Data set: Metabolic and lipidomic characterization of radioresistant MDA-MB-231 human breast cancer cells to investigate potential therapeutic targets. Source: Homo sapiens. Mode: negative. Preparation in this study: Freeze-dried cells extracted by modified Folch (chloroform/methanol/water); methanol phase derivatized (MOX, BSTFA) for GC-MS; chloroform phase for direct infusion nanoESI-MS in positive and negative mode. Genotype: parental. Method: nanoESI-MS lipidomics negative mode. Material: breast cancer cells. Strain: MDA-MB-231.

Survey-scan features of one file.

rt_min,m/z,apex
0.01,568.2,7.6e3
0.01,607.9,5.6e3
0.02,534.7,8.8e3
0.02,785.5,7.7e3
0.02,534.5,6.3e3
0.02,582.5,5.3e3
0.02,583.4,4.3e3
0.03,595.1,5.6e3
0.03,610.0,5.2e3
0.04,562.6,1.5e4
0.04,593.6,5.5e3
0.05,747.6,6.5e3
0.05,608.2,5.8e3
0.05,578.1,5.3e3
0.05,748.6,5.1e3
0.05,560.9,7.2e3
0.06,886.6,6.3e3
0.06,887.7,6.6e3
0.06,560.8,7.6e3
0.06,863.6,6.7e3
0.06,534.4,6.3e3
0.06,584.2,8.0e3
0.06,785.5,7.3e3
0.06,616.2,5.8e3
0.07,577.7,4.5e3
0.07,885.7,9.1e3
0.07,561.8,8.5e3
0.07,836.4,4.7e3
0.07,582.1,4.6e3
0.07,550.2,4.5e3
0.07,561.3,7.6e3
0.07,536.1,6.5e3
0.07,748.6,4.7e3
0.07,556.9,4.3e3
0.07,759.5,6.0e3
0.08,594.0,1.0e4
0.08,582.3,5.8e3
0.08,534.1,4.9e3
0.08,887.6,8.0e3
0.08,747.6,6.8e3
0.08,539.1,5.2e3
0.08,568.1,7.0e3
0.09,787.5,8.3e3
0.09,610.1,7.7e3
0.09,786.2,2.0e4
0.09,584.6,1.3e4
0.09,534.9,1.2e4
0.09,561.5,1.1e4
0.09,787.2,1.0e4
0.09,584.2,8.9e3
0.09,536.1,7.7e3
0.09,608.1,7.5e3
0.09,785.2,7.2e3
0.09,559.1,7.0e3
0.09,596.1,6.3e3
0.09,606.9,5.8e3
0.09,609.5,5.4e3
0.09,757.7,5.2e3
0.09,592.2,4.9e3
0.09,809.7,4.6e3
0.09,612.5,4.5e3
0.09,565.1,1.4e4
0.09,594.2,1.1e4
0.09,807.8,8.1e3
0.09,789.2,5.8e3
0.09,758.6,5.2e3
0.09,561.4,7.9e3
0.09,612.0,5.9e3
0.09,607.7,4.7e3
0.09,836.5,4.7e3
0.09,563.0,2.1e4
0.10,578.1,6.2e3
0.10,535.0,1.2e4
0.10,561.1,9.4e3
0.10,566.8,4.7e3
0.10,535.8,6.8e3
0.10,538.4,4.8e3
0.11,616.1,6.0e3
0.11,508.9,5.8e3
0.11,595.0,5.6e3
0.11,588.0,4.7e3
0.11,568.2,7.3e3
0.11,747.6,6.4e3
0.11,539.0,5.4e3
0.11,790.3,5.2e3
0.11,552.2,4.3e3
0.12,563.1,2.1e4
0.12,584.8,1.6e4
0.12,885.6,9.8e3
0.12,786.8,8.3e3
0.12,608.1,5.8e3
0.12,587.0,9.3e3
0.12,538.0,5.3e3
0.12,595.5,4.9e3
0.12,556.8,4.5e3
0.12,759.0,4.3e3
0.12,789.6,5.6e3
0.12,611.7,4.6e3
0.12,535.4,9.4e3
0.13,536.1,8.3e3
0.13,609.1,6.8e3
0.13,887.6,7.0e3
0.13,596.2,6.4e3
0.13,789.4,5.8e3
0.13,509.4,5.3e3
0.13,562.2,8.8e3
0.13,560.4,5.4e3
0.14,558.9,8.1e3
0.14,508.9,7.2e3
0.14,534.4,5.0e3
0.14,587.7,4.6e3
0.14,538.8,4.8e3
0.14,564.1,1.2e4
0.14,818.4,4.6e3
0.14,760.7,8.4e3
0.15,534.7,9.2e3
0.15,509.1,6.3e3
0.15,610.9,5.6e3
0.15,562.6,1.4e4
0.15,591.7,4.3e3
0.15,565.0,1.4e4
0.15,536.4,9.2e3
0.15,539.1,6.5e3
0.16,587.3,6.6e3
0.16,615.7,5.0e3
0.16,566.1,7.9e3
0.16,567.5,4.7e3
0.16,562.7,1.6e4
0.16,511.1,5.7e3
0.16,550.1,4.8e3
0.17,616.1,6.2e3
0.17,818.4,6.1e3
0.17,595.2,6.4e3
0.17,863.6,6.3e3
0.17,835.6,6.2e3
0.17,538.1,5.9e3
0.17,718.6,4.3e3
0.17,565.0,1.2e4
0.17,596.0,5.1e3
0.17,510.7,4.4e3
0.17,536.6,1.1e4
0.17,550.2,4.3e3
0.18,566.4,8.2e3
0.18,785.1,6.6e3
0.18,595.2,5.9e3
0.18,564.4,1.1e4
0.18,760.1,9.8e3
0.18,885.6,9.4e3
0.18,887.6,8.4e3
0.18,586.0,7.9e3
0.18,790.4,5.6e3
0.18,789.3,5.6e3
0.18,748.6,4.5e3
0.18,561.1,8.9e3
0.18,534.4,4.5e3
0.18,612.8,4.2e3
0.18,560.7,7.3e3
0.18,583.3,5.9e3
0.19,566.0,8.9e3
0.19,593.9,7.9e3
0.19,747.7,7.6e3
0.19,578.1,6.9e3
0.19,597.2,4.4e3
0.19,785.8,1.2e4
0.19,607.0,4.7e3
0.19,510.7,5.3e3
0.19,592.2,5.2e3
0.19,563.9,1.2e4
0.19,558.9,6.8e3
0.19,534.1,4.3e3
0.20,863.6,5.9e3
0.20,582.3,5.7e3
0.20,608.7,7.1e3
0.20,568.3,7.0e3
0.20,537.3,1.3e4
0.21,535.1,1.2e4
0.21,583.0,6.2e3
0.21,557.0,4.9e3
0.21,790.7,4.5e3
0.21,788.3,1.1e4
0.21,759.4,5.6e3
0.21,761.6,4.5e3
0.21,578.0,6.5e3
0.21,807.9,6.3e3
0.21,609.4,5.2e3
0.21,758.2,4.7e3
0.21,593.3,5.8e3
0.22,536.1,7.9e3
0.22,807.2,4.8e3
0.22,509.4,4.6e3
0.22,564.0,1.2e4
0.22,608.4,7.1e3
0.22,511.0,5.6e3
0.22,561.5,9.1e3
0.22,718.6,4.5e3
0.22,534.8,8.5e3
0.22,586.9,8.5e3
0.22,586.1,8.3e3
0.22,886.7,5.9e3
0.23,587.2,7.2e3
0.23,582.3,5.1e3
0.23,550.4,4.4e3
0.23,582.6,6.8e3
0.23,568.2,6.7e3
0.23,539.1,6.3e3
0.23,886.6,5.1e3
0.23,536.7,1.1e4
0.23,785.3,8.3e3
0.23,747.6,7.2e3
0.23,559.2,6.9e3
0.23,616.0,6.3e3
0.23,576.1,5.2e3
0.24,535.2,9.8e3
0.24,586.1,8.1e3
0.24,538.6,4.6e3
0.24,835.3,4.2e3
0.24,613.0,5.3e3
0.24,592.1,5.1e3
0.24,534.2,4.6e3
0.24,863.6,6.3e3
0.24,835.5,6.1e3
0.24,789.8,5.1e3
0.24,562.7,1.6e4
0.24,885.6,1.0e4
0.24,760.8,7.3e3
0.25,538.8,5.5e3
0.25,596.6,4.6e3
0.25,787.9,7.5e3
0.25,509.1,6.5e3
0.25,566.1,9.1e3
0.25,607.0,5.4e3
0.25,611.5,4.5e3
0.25,550.2,4.4e3
0.25,562.0,9.8e3
0.25,535.5,9.0e3
0.25,790.4,5.1e3
0.26,788.4,1.1e4
0.26,807.8,6.6e3
0.26,583.3,5.8e3
0.26,593.6,4.6e3
0.26,608.0,6.7e3
0.26,584.2,9.7e3
0.26,558.8,6.6e3
0.26,576.0,5.3e3
0.26,587.7,4.7e3
0.26,536.4,7.2e3
0.26,757.9,5.2e3
0.27,608.3,6.1e3
0.27,887.8,6.7e3
0.27,536.2,8.5e3
0.27,785.4,7.3e3
0.27,559.1,7.0e3
0.27,611.2,6.5e3
0.27,583.9,6.3e3
0.27,759.7,6.9e3
0.27,758.2,5.6e3
0.27,788.4,1.1e4
0.27,596.2,6.8e3
0.27,612.1,5.5e3
0.27,861.6,4.5e3
0.28,786.2,1.2e4
0.28,748.6,4.8e3
0.28,585.0,1.4e4
0.28,565.3,1.0e4
0.28,761.0,5.7e3
0.28,563.0,1.9e4
0.28,535.7,6.1e3
0.28,558.2,5.0e3
0.28,592.1,5.3e3
0.29,594.3,1.0e4
0.29,586.7,8.9e3
0.29,760.9,7.2e3
0.29,785.4,6.4e3
0.29,608.2,5.9e3
0.29,789.1,5.7e3
0.29,747.6,6.2e3
0.29,789.2,4.5e3
0.29,807.9,6.9e3
0.29,509.0,6.5e3
0.29,550.1,4.3e3
0.29,610.2,6.6e3
0.29,584.0,5.7e3
0.30,583.0,8.0e3
0.30,616.0,6.0e3
0.30,818.4,5.4e3
0.30,608.5,6.5e3
0.30,807.8,5.2e3
0.30,863.7,6.1e3
0.30,582.2,5.1e3
0.30,818.5,4.6e3
0.30,609.0,7.5e3
0.30,785.0,6.1e3
0.30,578.1,5.7e3
0.30,594.9,4.3e3
0.31,887.7,7.7e3
0.31,535.9,7.1e3
0.31,511.2,5.0e3
0.31,560.4,4.3e3
0.31,565.1,1.3e4
0.31,786.0,1.2e4
0.31,785.2,7.3e3
0.31,538.2,6.3e3
0.31,608.0,5.6e3
0.31,835.7,5.3e3
0.31,807.3,5.0e3
0.31,610.0,6.4e3
0.31,568.2,6.4e3
0.31,718.6,5.2e3
0.31,758.3,4.9e3
0.31,861.7,4.8e3
0.31,537.2,1.4e4
0.31,886.6,6.2e3
0.31,556.9,4.4e3
0.32,564.4,1.1e4
0.32,560.2,5.4e3
0.32,836.6,4.8e3
0.32,550.1,4.8e3
0.32,760.4,9.8e3
0.32,587.3,6.2e3
0.32,558.7,5.4e3
0.32,560.1,5.1e3
0.32,577.7,4.9e3
0.32,561.2,8.2e3
0.32,558.9,7.1e3
0.32,606.6,5.1e3
0.32,595.4,4.7e3
0.32,759.7,6.5e3
0.32,611.7,4.3e3
0.33,586.7,8.8e3
0.33,559.3,7.2e3
0.33,534.6,7.2e3
0.33,566.1,8.8e3
0.33,835.6,5.7e3
0.33,612.2,5.2e3
0.33,584.9,1.3e4
0.33,789.4,5.5e3
0.33,535.1,1.1e4
0.33,535.9,7.0e3
0.33,609.4,5.5e3
0.33,718.6,4.7e3
0.33,785.2,6.8e3
0.34,562.4,1.3e4
0.34,594.4,9.8e3
0.34,758.1,4.3e3
0.34,588.0,5.2e3
0.34,539.1,6.8e3
0.34,747.6,6.7e3
0.34,584.4,1.1e4
0.34,585.6,9.1e3
0.34,593.8,7.9e3
0.34,885.6,9.7e3
0.34,594.9,5.7e3
0.34,747.7,5.4e3
0.34,836.5,5.1e3
0.34,818.4,5.0e3
0.35,564.8,1.0e4
0.35,760.0,9.2e3
0.35,508.7,4.4e3
0.35,807.7,6.5e3
0.35,536.4,8.2e3
0.35,789.1,5.2e3
0.35,594.2,1.2e4
0.35,761.1,6.0e3
0.35,790.5,5.1e3
0.35,836.6,4.6e3
0.35,784.2,4.5e3
0.35,607.0,4.4e3
0.36,761.3,6.1e3
0.36,612.0,6.4e3
0.36,610.9,7.0e3
0.36,534.1,4.3e3
0.36,537.1,1.5e4
0.36,587.9,5.5e3
0.36,567.2,5.4e3
0.36,577.9,5.1e3
0.36,564.2,1.2e4
0.36,578.2,6.2e3
0.36,589.1,4.2e3
0.37,565.8,7.2e3
0.37,596.3,5.7e3
0.37,610.0,5.6e3
0.37,552.2,4.4e3
0.37,790.6,4.3e3
0.37,885.6,9.8e3
0.37,535.4,8.3e3
0.37,593.5,5.8e3
0.37,788.4,1.1e4
0.37,566.2,9.5e3
0.37,788.0,8.7e3
0.37,718.6,6.6e3
0.37,835.6,5.2e3
0.37,616.1,6.9e3
0.37,595.2,6.9e3
0.37,511.2,6.0e3
0.37,534.4,5.0e3
0.37,564.8,1.0e4
0.37,536.1,7.6e3
0.37,863.8,7.0e3
0.38,608.2,6.2e3
0.38,886.6,5.5e3
